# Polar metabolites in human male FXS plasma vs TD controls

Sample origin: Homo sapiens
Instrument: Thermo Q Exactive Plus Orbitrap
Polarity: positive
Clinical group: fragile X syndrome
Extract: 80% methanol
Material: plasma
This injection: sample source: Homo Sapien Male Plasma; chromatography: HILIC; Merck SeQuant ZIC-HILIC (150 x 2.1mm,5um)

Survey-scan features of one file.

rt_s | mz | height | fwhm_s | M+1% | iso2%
486 | 160.181 | 1.2e5 | 43 | - | -
486 | 445.164 | 1.1e5 | 13 | - | -
488 | 315.115 | 2.9e5 | 13 | - | -
488 | 79.042 | 2.4e5 | 23 | - | -
488 | 225.144 | 2.2e5 | 37 | - | -
488 | 882.047 | 2.2e5 | 14 | - | -
488 | 187.108 | 2.1e5 | 27 | - | -
488 | 881.947 | 1.7e5 | 18 | - | -
488 | 118.134 | 1.4e5 | 38 | - | -
488 | 148.004 | 1.3e5 | 11 | - | -
488 | 98.060 | 1.2e5 | 81 | - | -
488 | 167.048 | 8.1e4 | 13 | - | -
489 | 185.032 | 4.3e5 | 13 | - | -
489 | 162.076 | 4.2e5 | 23 | - | -
489 | 985.942 | 3.5e5 | 9 | - | -
489 | 147.068 | 3.0e5 | 14 | - | -
489 | 146.165 | 2.5e5 | 41 | - | -
489 | 130.060 | 2.2e5 | 10 | - | -
489 | 331.092 | 2.2e5 | 11 | - | -
489 | 801.772 | 2.1e5 | 10 | - | -
489 | 147.088 | 1.8e5 | 10 | - | -
489 | 88.095 | 1.8e5 | 36 | - | -
489 | 112.040 | 1.8e5 | 16 | - | -
489 | 239.160 | 1.5e5 | 44 | - | -
489 | 348.070 | 1.3e5 | 10 | - | -
489 | 226.050 | 1.3e5 | 13 | - | -
489 | 195.133 | 1.1e5 | 21 | - | -
489 | 142.106 | 1.0e5 | 13 | - | -
490 | 169.986 | 3.3e5 | 11 | - | -
490 | 80.050 | 3.2e5 | 20 | - | -
490 | 85.029 | 3.0e5 | 16 | - | -
490 | 191.040 | 2.8e5 | 16 | - | -
490 | 294.060 | 2.2e5 | 11 | - | -
490 | 120.102 | 1.9e5 | 70 | - | -
490 | 986.499 | 1.9e5 | 17 | - | -
490 | 140.071 | 1.8e5 | 21 | - | -
490 | 128.018 | 1.4e5 | 13 | - | -
490 | 337.097 | 1.3e5 | 10 | - | -
490 | 174.128 | 1.3e5 | 31 | - | -
490 | 249.144 | 8.7e4 | 20 | - | -
492 | 106.106 | 4.7e5 | 41 | - | -
492 | 133.060 | 3.6e5 | 6 | - | -
492 | 225.053 | 3.4e5 | 14 | - | -
492 | 218.128 | 3.2e5 | 13 | - | -
492 | 191.187 | 3.0e5 | 18 | - | -
492 | 193.097 | 3.0e5 | 17 | - | -
492 | 268.186 | 2.3e5 | 34 | - | -
492 | 236.139 | 2.1e5 | 13 | - | -
492 | 111.044 | 1.9e5 | 26 | - | -
492 | 456.106 | 1.6e5 | 6 | - | -
492 | 225.087 | 1.5e5 | 10 | - | -
492 | 248.233 | 1.4e5 | 43 | - | -
492 | 882.345 | 1.2e5 | 11 | - | -
492 | 358.164 | 1.1e5 | 14 | - | -
492 | 161.165 | 1.1e5 | 23 | - | -
492 | 316.055 | 9.9e4 | 6 | - | -
492 | 128.090 | 9.4e4 | 11 | - | -
492 | 119.084 | 9.1e4 | 17 | - | -
492 | 110.027 | 8.5e4 | 10 | - | -
493 | 980.276 | 4.7e5 | 16 | - | -
493 | 103.087 | 3.8e5 | 11 | - | -
493 | 881.849 | 3.0e5 | 11 | - | -
493 | 255.097 | 3.0e5 | 17 | - | -
493 | 294.202 | 2.8e5 | 40 | - | -
493 | 105.122 | 2.6e5 | 36 | - | -
493 | 181.097 | 2.4e5 | 75 | - | -
493 | 123.092 | 2.3e5 | 10 | - | -
493 | 173.092 | 2.3e5 | 18 | - | -
493 | 980.387 | 2.2e5 | 23 | - | -
493 | 180.113 | 2.1e5 | 13 | - | -
493 | 291.118 | 1.9e5 | 21 | - | -
493 | 192.113 | 1.9e5 | 26 | - | -
493 | 530.787 | 1.6e5 | 21 | 90 | -
493 | 156.113 | 1.6e5 | 58 | - | -
493 | 178.134 | 1.4e5 | 54 | - | -
493 | 165.113 | 1.4e5 | 74 | - | -
493 | 193.155 | 1.4e5 | 44 | - | -
493 | 82.066 | 1.3e5 | 30 | - | -
493 | 210.124 | 1.3e5 | 47 | - | -
493 | 198.123 | 1.3e5 | 64 | - | -
493 | 168.113 | 1.0e5 | 14 | - | -
495 | 189.123 | 3.4e5 | 14 | - | -
495 | 146.092 | 3.1e5 | 14 | - | -
495 | 179.154 | 2.3e5 | 17 | - | -
495 | 151.086 | 1.8e5 | 57 | - | -
495 | 147.018 | 1.5e5 | 10 | - | -
495 | 293.145 | 1.4e5 | 7 | - | -
495 | 273.108 | 1.3e5 | 18 | - | -
495 | 85.042 | 1.2e5 | 13 | - | -
495 | 120.081 | 1.1e5 | 21 | - | -
495 | 94.066 | 9.6e4 | 14 | - | -
496 | 190.118 | 2.6e5 | 13 | - | -
496 | 576.193 | 2.1e5 | 9 | - | -
496 | 131.056 | 1.9e5 | 16 | - | -
496 | 147.091 | 1.6e5 | 17 | - | -
496 | 130.039 | 1.4e5 | 13 | - | -
496 | 210.072 | 1.3e5 | 16 | - | -
496 | 225.123 | 1.3e5 | 13 | - | -
496 | 185.092 | 1.2e5 | 24 | - | -
496 | 237.087 | 1.2e5 | 13 | - | -
496 | 162.102 | 1.1e5 | 14 | - | -
496 | 164.092 | 1.1e5 | 13 | - | -
496 | 106.100 | 1.1e5 | 41 | - | -
496 | 381.079 | 1.0e5 | 10 | - | -
496 | 215.102 | 8.7e4 | 23 | - | -
497 | 330.060 | 4.4e5 | 11 | - | -
497 | 110.060 | 3.5e5 | 23 | - | -
497 | 130.065 | 2.5e5 | 7 | - | -
497 | 147.094 | 2.3e5 | 13 | - | -
497 | 142.134 | 2.2e5 | 53 | - | -
497 | 206.025 | 1.5e5 | 18 | - | -
497 | 186.087 | 9.7e4 | 11 | - | -
497 | 116.034 | 9.5e4 | 10 | - | -
499 | 144.982 | 3.4e5 | 44 | - | -
499 | 87.056 | 2.3e5 | 14 | - | -
499 | 179.118 | 1.2e5 | 30 | - | -
499 | 167.081 | 1.2e5 | 21 | - | -
499 | 163.112 | 7.7e4 | 11 | - | -
500 | 316.190 | 2.0e5 | 10 | - | -
500 | 456.059 | 1.8e5 | 6 | - | -
500 | 416.373 | 1.0e5 | 10 | - | -
500 | 141.051 | 9.5e4 | 6 | - | -
502 | 477.113 | 4.1e5 | 10 | - | -
502 | 547.119 | 4.0e5 | 10 | - | -
502 | 159.076 | 1.5e5 | 18 | - | -
502 | 284.197 | 1.2e5 | 9 | - | -
502 | 428.275 | 1.1e5 | 9 | - | -
502 | 222.116 | 1.1e5 | 10 | - | -
503 | 317.084 | 2.2e5 | 10 | - | -
503 | 463.098 | 1.7e5 | 6 | - | -
505 | 214.099 | 1.3e5 | 18 | - | -
506 | 219.097 | 2.8e5 | 10 | - | -
506 | 77.801 | 1.2e5 | 13 | - | -
507 | 683.062 | 3.3e5 | 17 | - | -
507 | 134.045 | 2.5e5 | 23 | - | -
507 | 88.038 | 1.6e5 | 28 | - | -
507 | 137.059 | 1.4e5 | 35 | - | -
509 | 186.539 | 3.8e5 | 11 | - | -
509 | 293.260 | 3.6e5 | 16 | - | -
509 | 354.030 | 2.2e5 | 6 | - | -
509 | 464.082 | 2.0e5 | 11 | - | -
509 | 88.039 | 1.7e5 | 16 | - | -
509 | 269.100 | 1.5e5 | 73 | - | -
510 | 623.135 | 4.6e5 | 17 | - | -
510 | 845.074 | 3.3e5 | 14 | 52 | -
510 | 680.054 | 3.0e5 | 14 | - | -
510 | 214.518 | 2.1e5 | 13 | - | -
510 | 342.029 | 2.0e5 | 18 | - | -
510 | 125.985 | 1.8e5 | 17 | - | -
510 | 130.933 | 1.5e5 | 17 | - | -
510 | 81.995 | 1.2e5 | 14 | - | -
512 | 359.023 | 4.8e5 | 14 | - | -
512 | 699.029 | 4.7e5 | 8 | - | -
512 | 451.044 | 4.3e5 | 13 | - | -
512 | 235.031 | 3.8e5 | 11 | - | -
512 | 331.012 | 3.8e5 | 17 | - | -
512 | 507.048 | 3.7e5 | 7 | - | -
512 | 73.564 | 3.6e5 | 8 | - | -
512 | 77.801 | 2.1e5 | 16 | - | -
512 | 435.067 | 1.8e5 | 27 | - | -
513 | 73.452 | 4.8e5 | 11 | - | -
513 | 205.513 | 3.1e5 | 10 | - | -
513 | 265.513 | 2.4e5 | 8 | - | -
513 | 837.086 | 2.3e5 | 10 | - | -
513 | 398.509 | 2.0e5 | 13 | - | -
513 | 271.024 | 1.5e5 | 8 | - | -
514 | 293.139 | 4.4e5 | 16 | - | -
514 | 292.938 | 3.9e5 | 17 | - | -
514 | 991.619 | 3.6e5 | 11 | 192 | -
514 | 818.111 | 3.5e5 | 7 | 90 | -
514 | 266.081 | 3.0e5 | 17 | - | -
514 | 284.092 | 2.3e5 | 17 | - | -
514 | 212.986 | 1.9e5 | 18 | - | -
514 | 140.000 | 1.8e5 | 13 | - | -
516 | 310.071 | 4.1e5 | 18 | - | -
517 | 436.087 | 4.5e5 | 11 | - | -
517 | 88.040 | 3.4e5 | 14 | - | -
517 | 263.124 | 2.6e5 | 8 | - | -
517 | 305.064 | 2.0e5 | 16 | - | -
517 | 132.062 | 1.7e5 | 20 | - | -
519 | 76.040 | 2.8e5 | 13 | - | -
519 | 406.076 | 1.9e5 | 8 | - | -
519 | 180.044 | 1.7e5 | 28 | - | -
519 | 91.055 | 1.4e5 | 80 | - | -
520 | 293.046 | 3.4e5 | 13 | - | -
520 | 153.077 | 2.8e5 | 10 | - | -
520 | 953.712 | 2.1e5 | 8 | - | -
522 | 959.493 | 4.5e5 | 6 | - | -
522 | 102.055 | 4.5e5 | 10 | - | -
522 | 959.325 | 4.5e5 | 11 | - | -
523 | 966.385 | 4.7e5 | 8 | - | -
523 | 959.270 | 3.2e5 | 16 | - | -
523 | 293.070 | 3.2e5 | 8 | - | -
523 | 952.375 | 2.3e5 | 8 | - | -
523 | 315.059 | 1.8e5 | 17 | - | -
524 | 915.629 | 2.8e5 | 13 | - | -
524 | 863.595 | 2.0e5 | 10 | - | -
524 | 863.444 | 1.7e5 | 17 | - | -
526 | 968.604 | 3.5e5 | 7 | - | -
526 | 953.654 | 2.8e5 | 11 | - | -
526 | 959.155 | 2.7e5 | 16 | - | -
526 | 959.545 | 2.4e5 | 9 | - | -
526 | 506.140 | 2.4e5 | 8 | - | -
526 | 961.380 | 2.1e5 | 14 | - | -
526 | 91.029 | 1.4e5 | 23 | - | -
526 | 141.066 | 1.2e5 | 47 | - | -
526 | 685.046 | 1.1e5 | 10 | - | -
526 | 98.060 | 9.9e4 | 86 | - | -
527 | 359.006 | 4.3e5 | 13 | - | -
527 | 318.129 | 4.1e5 | 11 | - | -
527 | 915.841 | 4.0e5 | 4 | - | -
527 | 915.521 | 2.6e5 | 16 | - | -
527 | 909.150 | 2.5e5 | 11 | - | -
527 | 863.644 | 2.3e5 | 9 | - | -
527 | 915.573 | 2.1e5 | 24 | - | -
527 | 915.469 | 1.4e5 | 20 | - | -
527 | 262.050 | 1.1e5 | 9 | - | -
527 | 214.099 | 1.0e5 | 30 | - | -
527 | 393.057 | 8.3e4 | 17 | - | -
529 | 869.896 | 3.3e5 | 20 | - | -
529 | 915.733 | 2.5e5 | 30 | - | -
529 | 909.099 | 1.7e5 | 17 | - | -
529 | 210.196 | 1.0e5 | 102 | - | -
529 | 180.138 | 8.3e4 | 21 | - | -
530 | 966.608 | 4.4e5 | 9 | - | -
530 | 959.602 | 4.4e5 | 10 | - | -
530 | 966.663 | 4.4e5 | 4 | - | -
530 | 966.495 | 3.7e5 | 16 | - | -
530 | 966.718 | 2.7e5 | 4 | - | -
530 | 908.940 | 2.4e5 | 23 | - | -
531 | 915.785 | 3.3e5 | 18 | - | -
531 | 909.046 | 2.9e5 | 18 | - | -
531 | 869.996 | 2.2e5 | 10 | - | -
531 | 908.782 | 2.0e5 | 16 | - | -
531 | 966.771 | 1.8e5 | 17 | - | -
531 | 870.151 | 1.6e5 | 16 | - | -
531 | 286.103 | 1.5e5 | 10 | - | -
531 | 292.114 | 1.3e5 | 16 | - | -
531 | 259.128 | 1.0e5 | 7 | - | -
531 | 166.086 | 8.5e4 | 82 | - | -
533 | 162.112 | 3.0e5 | 67 | - | -
533 | 317.084 | 2.8e5 | 27 | - | -
533 | 869.946 | 2.5e5 | 9 | - | -
533 | 212.212 | 8.8e4 | 85 | - | -
534 | 347.017 | 4.4e5 | 31 | - | -
534 | 315.099 | 8.9e4 | 13 | - | -
534 | 297.108 | 8.2e4 | 7 | - | -
536 | 346.020 | 4.1e5 | 28 | - | -
536 | 351.011 | 2.9e5 | 13 | - | -
536 | 863.544 | 2.6e5 | 14 | - | -
536 | 870.198 | 2.0e5 | 11 | - | -
536 | 302.019 | 9.4e4 | 19 | - | -
536 | 680.053 | 9.4e4 | 11 | - | -
536 | 167.154 | 8.4e4 | 66 | - | -
536 | 703.574 | 7.5e4 | 14 | - | -
536 | 101.108 | 7.4e4 | 68 | - | -
537 | 959.381 | 2.9e5 | 19 | - | -
537 | 915.891 | 2.6e5 | 20 | - | -
537 | 869.847 | 2.0e5 | 16 | - | -
537 | 79.042 | 7.6e4 | 72 | - | -
537 | 154.086 | 6.9e4 | 62 | - | -
539 | 908.835 | 3.1e5 | 9 | - | -
539 | 915.679 | 2.9e5 | 33 | - | -
539 | 107.061 | 1.8e5 | 59 | - | -
539 | 205.118 | 9.5e4 | 88 | - | -
539 | 963.993 | 7.5e4 | 14 | - | -
540 | 966.552 | 4.6e5 | 10 | - | -
540 | 307.113 | 1.2e5 | 19 | - | -
540 | 310.114 | 9.4e4 | 73 | - | -
540 | 683.064 | 9.3e4 | 13 | - | -
540 | 277.062 | 9.2e4 | 13 | - | -
540 | 676.047 | 8.2e4 | 11 | - | -
540 | 428.036 | 6.8e4 | 14 | - | -
540 | 171.076 | 6.3e4 | 17 | - | -
541 | 863.595 | 1.6e5 | 7 | - | -
541 | 284.197 | 1.4e5 | 19 | - | -
541 | 428.275 | 1.3e5 | 26 | - | -
541 | 222.116 | 1.2e5 | 27 | - | -
541 | 909.202 | 8.4e4 | 14 | - | -
541 | 134.081 | 7.5e4 | 63 | - | -
541 | 119.085 | 6.4e4 | 17 | - | -
543 | 205.082 | 2.9e5 | 10 | - | -
543 | 908.992 | 2.1e5 | 24 | - | -
543 | 869.946 | 1.6e5 | 6 | - | -
543 | 968.495 | 9.7e4 | 9 | - | -
543 | 173.092 | 7.4e4 | 59 | - | -
544 | 959.660 | 1.7e5 | 10 | - | -
544 | 212.043 | 1.3e5 | 10 | - | -
544 | 126.074 | 9.8e4 | 84 | - | -
544 | 255.046 | 9.1e4 | 9 | - | -
544 | 915.363 | 6.6e4 | 17 | - | -
544 | 136.097 | 5.9e4 | 56 | - | -
544 | 339.264 | 5.3e4 | 52 | - | -
544 | 129.055 | 4.4e4 | 20 | - | -
546 | 316.190 | 1.4e5 | 17 | - | -
546 | 375.008 | 8.3e4 | 14 | - | -
546 | 189.123 | 7.8e4 | 76 | - | -
546 | 153.066 | 7.6e4 | 63 | - | -
546 | 118.091 | 6.9e4 | 10 | - | -
546 | 134.117 | 4.8e4 | 10 | - | -
547 | 176.066 | 2.1e5 | 9 | - | -
547 | 869.796 | 1.4e5 | 14 | - | -
549 | 966.215 | 1.9e5 | 9 | - | -
549 | 161.165 | 6.7e4 | 61 | - | -
549 | 180.087 | 5.8e4 | 36 | - | -
549 | 119.060 | 4.8e4 | 14 | - | -
550 | 909.098 | 2.3e5 | 10 | - | -
550 | 175.082 | 1.1e5 | 13 | - | -
550 | 191.066 | 7.9e4 | 6 | - | -
550 | 962.382 | 7.3e4 | 7 | - | -
550 | 193.097 | 6.9e4 | 59 | - | -
550 | 133.076 | 6.8e4 | 59 | - | -
550 | 182.092 | 6.1e4 | 16 | - | -
552 | 320.034 | 2.1e5 | 14 | - | -
552 | 915.996 | 1.2e5 | 12 | - | -
552 | 118.090 | 7.4e4 | 46 | - | -
552 | 182.165 | 7.1e4 | 52 | - | -
552 | 142.134 | 7.1e4 | 63 | - | -
552 | 72.045 | 7.0e4 | 56 | - | -
552 | 119.085 | 6.6e4 | 40 | - | -
552 | 144.138 | 6.1e4 | 58 | - | -
552 | 184.108 | 5.5e4 | 58 | - | -
553 | 154.134 | 2.5e5 | 120 | - | -
553 | 365.105 | 1.3e5 | 22 | - | -
553 | 870.146 | 9.7e4 | 16 | - | -
553 | 111.044 | 5.4e4 | 10 | - | -
553 | 166.134 | 4.6e4 | 20 | - | -
553 | 229.118 | 4.4e4 | 12 | - | -
553 | 147.149 | 4.4e4 | 7 | - | -
554 | 128.118 | 3.5e5 | 85 | - | -
554 | 255.155 | 7.0e4 | 49 | - | -
554 | 292.186 | 4.5e4 | 25 | - | -
556 | 247.166 | 1.4e5 | 190 | - | -
556 | 89.108 | 1.4e5 | 101 | - | -
556 | 304.027 | 1.3e5 | 16 | - | -
556 | 571.068 | 9.1e4 | 10 | - | -
556 | 915.468 | 7.7e4 | 23 | - | -
556 | 160.097 | 6.6e4 | 53 | - | -
556 | 112.076 | 6.4e4 | 56 | - | -
556 | 703.573 | 4.5e4 | 13 | - | -
557 | 284.994 | 1.9e5 | 13 | - | -
557 | 285.020 | 1.5e5 | 13 | - | -
557 | 309.165 | 1.1e5 | 14 | - | -
557 | 139.106 | 1.1e5 | 79 | - | -
557 | 222.181 | 1.1e5 | 40 | - | -
557 | 235.092 | 1.0e5 | 7 | - | -
557 | 151.983 | 9.3e4 | 12 | - | -
557 | 192.113 | 7.4e4 | 55 | - | -
557 | 265.008 | 7.2e4 | 9 | - | -
557 | 179.154 | 6.7e4 | 50 | - | -
557 | 358.218 | 6.7e4 | 30 | - | -
557 | 168.113 | 6.4e4 | 55 | - | -
557 | 120.081 | 6.3e4 | 48 | - | -
557 | 326.009 | 5.4e4 | 6 | - | -
557 | 328.207 | 4.5e4 | 14 | - | -
559 | 234.077 | 4.1e5 | 53 | - | -
559 | 250.051 | 3.3e5 | 58 | - | -
559 | 249.045 | 1.6e5 | 12 | - | -
559 | 320.004 | 1.4e5 | 13 | - | -
559 | 129.139 | 1.3e5 | 22 | - | -
559 | 182.129 | 1.1e5 | 62 | - | -
559 | 105.122 | 1.0e5 | 52 | - | -
559 | 208.144 | 1.0e5 | 68 | - | -
559 | 152.071 | 9.4e4 | 72 | - | -
559 | 165.113 | 7.5e4 | 63 | - | -
559 | 277.061 | 5.9e4 | 26 | - | -
559 | 162.102 | 5.0e4 | 10 | - | -
560 | 264.191 | 1.9e5 | 53 | - | -
560 | 103.123 | 5.9e4 | 49 | - | -
560 | 120.091 | 5.0e4 | 52 | - | -
562 | 191.186 | 1.8e5 | 43 | - | -
562 | 144.113 | 1.6e5 | 102 | - | -
562 | 146.129 | 1.2e5 | 104 | - | -
562 | 119.118 | 9.8e4 | 75 | - | -
562 | 105.106 | 8.5e4 | 22 | - | -
562 | 250.176 | 8.1e4 | 42 | - | -
562 | 239.160 | 8.0e4 | 46 | - | -
562 | 231.181 | 7.2e4 | 50 | - | -
562 | 71.061 | 5.0e4 | 13 | - | -
563 | 280.186 | 2.8e5 | 49 | - | -
563 | 285.069 | 1.2e5 | 40 | - | -
563 | 170.129 | 1.1e5 | 124 | - | -
563 | 155.118 | 9.9e4 | 88 | - | -
563 | 89.071 | 7.2e4 | 52 | - | -
563 | 164.092 | 7.2e4 | 55 | - | -
563 | 136.087 | 7.1e4 | 66 | - | -
563 | 188.139 | 6.9e4 | 49 | - | -
563 | 174.160 | 6.0e4 | 38 | - | -
563 | 298.197 | 4.8e4 | 13 | - | -
565 | 268.186 | 1.1e5 | 48 | - | -
565 | 73.077 | 8.2e4 | 56 | - | -
565 | 238.176 | 5.7e4 | 29 | - | -
565 | 112.112 | 5.3e4 | 12 | - | -
566 | 212.139 | 1.6e5 | 58 | - | -
566 | 142.097 | 1.4e5 | 107 | - | -
566 | 966.830 | 1.1e5 | 19 | - | -
566 | 231.134 | 1.1e5 | 88 | - | -
566 | 138.055 | 7.5e4 | 60 | - | -
566 | 118.083 | 7.3e4 | 33 | - | -
566 | 137.984 | 6.2e4 | 38 | - | -
